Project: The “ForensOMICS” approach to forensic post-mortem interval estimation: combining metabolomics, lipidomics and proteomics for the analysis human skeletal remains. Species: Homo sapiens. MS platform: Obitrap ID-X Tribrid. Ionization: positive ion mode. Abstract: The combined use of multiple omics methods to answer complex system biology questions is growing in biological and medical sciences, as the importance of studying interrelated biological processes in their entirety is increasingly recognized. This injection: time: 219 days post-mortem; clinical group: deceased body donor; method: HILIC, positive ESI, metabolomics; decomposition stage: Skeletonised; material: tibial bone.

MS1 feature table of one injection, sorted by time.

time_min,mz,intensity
0.63,842.524,2.8e4
0.64,627.100,4.2e4
0.65,173.459,2.0e5
0.68,626.396,3.0e4
0.71,936.565,3.4e4
0.71,492.815,3.2e4
0.71,142.938,2.8e4
0.71,364.341,2.8e4
0.72,582.370,6.7e4
0.72,519.041,6.6e4
0.72,666.129,4.9e4
0.72,600.381,3.8e4
0.72,578.369,3.2e4
0.72,370.735,3.1e4
0.72,950.723,3.0e4
0.72,125.986,2.9e4
0.72,553.485,2.8e4
0.74,684.201,3.1e4
0.76,349.182,3.6e4
0.76,186.980,3.1e4
0.76,108.044,2.9e4
0.78,392.748,5.3e4
0.78,598.418,4.6e4
0.78,776.483,3.9e4
0.78,143.958,3.0e4
0.78,467.802,2.9e4
0.78,702.211,2.9e4
0.78,820.508,2.8e4
0.78,909.619,2.8e4
0.79,583.743,4.0e4
0.79,665.795,3.9e4
0.79,445.789,3.1e4
0.79,945.649,3.1e4
0.79,651.788,2.8e4
0.81,644.456,3.6e4
0.84,305.156,5.7e4
0.84,841.521,4.7e4
0.84,902.625,2.8e4
0.85,173.462,2.1e5
0.85,479.642,4.6e4
0.85,866.596,3.3e4
0.85,363.310,3.0e4
0.85,228.195,2.9e4
0.85,223.117,2.9e4
0.85,657.532,2.8e4
0.86,227.175,3.8e4
0.86,655.078,3.1e4
0.86,801.059,2.7e4
0.89,354.284,2.9e4
0.90,564.070,3.7e4
0.95,655.412,3.5e4
0.95,672.409,2.9e4
0.98,349.183,2.8e4
0.99,519.375,4.5e4
0.99,902.626,4.0e4
0.99,122.060,3.1e4
1.01,798.498,4.2e4
1.01,710.494,2.9e4
1.02,598.418,3.5e4
1.05,414.321,6.8e4
1.05,680.804,4.8e4
1.05,401.763,2.8e4
1.07,651.788,3.1e4
1.08,636.444,7.0e4
1.08,126.058,2.8e4
1.13,583.074,1.1e5
1.13,880.612,7.3e4
1.13,685.564,6.7e4
1.13,416.285,6.2e4
1.13,673.495,5.8e4
1.13,705.511,5.5e4
1.13,776.483,5.4e4
1.13,584.471,4.6e4
1.13,585.443,4.4e4
1.13,422.383,4.3e4
1.13,887.606,4.2e4
1.13,479.643,4.0e4
1.13,580.929,3.8e4
1.13,741.465,3.3e4
1.13,727.525,3.3e4
1.13,538.678,3.1e4
1.13,600.466,3.1e4
1.13,453.784,2.9e4
1.13,519.376,2.9e4
1.13,141.958,2.9e4
1.13,548.363,2.8e4
1.13,510.435,2.8e4
1.14,372.259,7.6e4
1.14,460.311,4.3e4
1.14,695.508,4.2e4
1.14,739.534,2.8e4
1.15,328.232,8.0e4
1.15,563.429,4.0e4
1.15,761.547,3.4e4
1.15,642.110,3.1e4
1.15,626.395,3.1e4
1.16,519.041,4.7e4
1.16,629.469,4.6e4
1.16,139.122,4.5e4
1.16,627.435,4.1e4
